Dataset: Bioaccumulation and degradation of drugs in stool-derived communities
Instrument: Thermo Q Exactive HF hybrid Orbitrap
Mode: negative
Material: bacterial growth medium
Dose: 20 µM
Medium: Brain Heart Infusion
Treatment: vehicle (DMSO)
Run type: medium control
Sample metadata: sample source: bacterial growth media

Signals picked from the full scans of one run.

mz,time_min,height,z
285.019,1.68,1.3e5,-
495.118,1.69,1.1e6,1
342.987,1.69,1.1e6,1
110.024,1.69,8.2e5,-
244.059,1.69,4.5e5,-
459.175,1.69,3.6e5,-
494.122,1.69,3.2e5,-
373.089,1.69,2.9e5,-
471.174,1.69,2.8e5,-
534.294,1.69,2.6e5,-
153.030,1.69,1.7e5,-
141.018,1.69,1.3e5,-
132.029,1.69,1.2e5,-
60.766,1.70,8.1e5,-
333.094,1.70,6.8e5,-
200.056,1.70,5.9e5,-
60.765,1.70,5.6e5,-
72.268,1.70,5.1e5,-
92.025,1.70,4.8e5,-
72.266,1.70,4.5e5,-
311.050,1.70,4.4e5,-
405.116,1.70,4.3e5,-
388.993,1.70,3.8e5,-
404.131,1.70,3.6e5,-
379.082,1.70,3.3e5,-
344.074,1.70,2.6e5,-
421.093,1.70,2.2e5,-
504.184,1.70,2.2e5,-
455.252,1.70,2.1e5,-
416.131,1.70,1.9e5,-
288.109,1.70,1.8e5,-
507.141,1.70,1.8e5,-
383.991,1.70,1.7e5,-
249.019,1.70,1.6e5,-
66.143,1.70,1.2e5,-
61.017,1.70,1.2e5,-
347.073,1.70,1.2e6,1
327.024,1.70,1.2e6,-
448.158,1.70,9.1e5,1
339.065,1.70,6.1e5,-
452.131,1.70,4.8e5,1
329.021,1.70,3.7e5,-
389.062,1.70,2.7e5,-
181.036,1.70,2.2e5,-
234.956,1.70,2.2e5,-
487.132,1.70,1.9e5,-
403.077,1.70,1.7e5,-
517.215,1.70,1.7e5,-
445.104,1.70,1.7e5,-
329.172,1.70,1.3e5,-
69.760,1.70,1.3e5,-
245.077,1.70,1.3e5,-
379.101,1.71,1.4e6,-
544.169,1.71,1.4e6,1
244.082,1.71,6.9e5,1
260.114,1.71,5.8e5,-
385.088,1.71,3.2e5,-
200.092,1.71,1.7e5,-
270.146,1.71,1.7e5,-
166.050,1.71,1.5e5,-
337.030,1.71,1.4e5,-
98.024,1.71,1.4e5,-
184.958,1.71,1.4e5,-
333.058,1.71,1.2e5,-
322.105,1.72,8.1e5,1
518.145,1.72,6.1e5,1
386.132,1.72,5.8e5,-
136.028,1.72,5.5e5,-
451.067,1.72,5.3e5,-
381.061,1.72,4.6e5,-
435.119,1.72,3.8e5,-
503.200,1.72,3.7e5,-
358.198,1.72,2.7e5,-
349.127,1.72,2.4e5,-
413.025,1.72,1.9e5,-
493.125,1.72,1.7e5,-
313.032,1.72,1.5e5,-
89.265,1.72,1.4e5,-
572.258,1.72,1.4e5,-
617.230,1.72,1.4e5,-
235.003,1.72,1.3e5,-
188.002,1.73,1.0e6,-
61.987,1.73,9.3e5,-
366.014,1.73,6.4e5,-
354.106,1.73,6.1e5,-
262.039,1.73,4.8e5,-
245.114,1.73,4.3e5,-
402.129,1.73,4.1e5,-
103.003,1.73,3.2e5,-
146.045,1.73,2.7e5,-
412.020,1.73,2.5e5,-
347.111,1.73,2.0e5,-
100.003,1.73,1.8e5,-
252.088,1.73,1.6e5,-
296.125,1.73,1.5e5,-
78.275,1.73,1.5e5,-
398.143,1.73,1.4e5,-
131.045,1.73,1.3e5,-
431.016,1.73,1.3e5,-
78.025,1.73,9.4e5,-
567.197,1.73,6.2e5,1
263.071,1.73,5.8e5,-
471.185,1.73,3.7e5,-
370.100,1.73,3.1e5,-
475.159,1.73,2.4e5,-
335.111,1.73,2.1e5,-
78.274,1.73,1.9e5,-
226.995,1.73,1.6e5,-
190.018,1.73,1.4e5,-
107.035,1.73,1.4e5,-
112.051,1.74,1.4e6,-
281.088,1.74,1.2e6,1
78.023,1.74,9.3e5,-
476.179,1.74,5.2e5,-
204.981,1.74,2.3e5,-
317.978,1.74,2.2e5,-
299.016,1.74,1.9e5,-
214.085,1.74,1.4e5,-
192.033,1.74,1.3e5,-
251.071,1.74,1.2e5,-
383.132,1.75,5.9e5,1
139.050,1.75,3.6e5,-
200.069,1.75,2.6e5,-
453.072,1.75,2.5e5,-
244.130,1.75,2.3e5,-
235.082,1.75,2.1e5,-
421.134,1.75,2.1e5,-
433.134,1.75,2.1e5,-
310.997,1.75,1.7e5,-
404.088,1.75,1.4e5,-
437.241,1.75,1.4e5,-
341.085,1.75,1.2e5,-
148.043,1.75,9.4e5,-
155.082,1.75,7.8e5,-
201.088,1.75,6.3e5,-
169.098,1.75,6.1e5,-
512.157,1.75,5.9e5,1
298.997,1.75,5.9e5,-
167.082,1.75,4.5e5,-
411.153,1.75,4.1e5,-
408.116,1.75,4.0e5,-
364.067,1.75,3.7e5,-
300.157,1.75,3.5e5,-
362.092,1.75,3.4e5,-
267.060,1.75,3.2e5,-
273.146,1.75,3.0e5,-
127.050,1.75,2.5e5,-
313.650,1.75,2.1e5,-
310.551,1.75,2.1e5,-
201.034,1.75,2.0e5,-
116.542,1.75,1.9e5,-
292.083,1.75,1.7e5,-
220.065,1.75,1.7e5,-
269.114,1.75,1.6e5,-
279.060,1.75,1.4e5,-
173.045,1.75,1.4e5,-
116.544,1.75,1.3e5,-
407.017,1.75,1.3e5,-
541.172,1.76,1.3e6,1
191.049,1.76,8.9e5,-
329.135,1.76,6.8e5,-
458.146,1.76,6.4e5,-
399.152,1.76,5.8e5,-
411.225,1.76,5.7e5,1
136.991,1.76,4.9e5,-
474.094,1.76,4.9e5,-
350.051,1.76,3.6e5,-
540.176,1.76,3.4e5,-
526.227,1.76,3.4e5,-
413.168,1.76,2.3e5,-
299.125,1.76,2.3e5,-
263.104,1.76,2.1e5,-
192.023,1.76,1.9e5,-
281.026,1.76,1.8e5,-
297.055,1.76,1.7e5,-
328.151,1.76,1.7e5,-
441.200,1.76,1.6e5,-
208.992,1.76,1.5e5,-
413.241,1.76,1.3e5,-
352.048,1.76,1.2e5,-
428.204,1.76,1.2e5,-
317.135,1.76,1.2e5,-
403.131,1.76,1.2e5,-
291.099,1.77,8.4e5,-
321.109,1.77,7.5e5,-
141.019,1.77,3.5e5,-
190.072,1.77,2.4e5,-
305.042,1.77,2.3e5,-
187.018,1.77,1.9e5,-
385.173,1.77,1.8e5,-
255.026,1.77,1.5e5,-
358.145,1.77,3.3e5,1
158.045,1.77,2.4e5,-
202.018,1.77,1.9e5,-
514.252,1.77,1.7e5,-
373.123,1.77,1.6e5,-
174.023,1.77,1.4e5,-
356.183,1.78,1.2e5,-
290.115,1.79,5.8e5,1
401.152,1.79,3.9e5,1
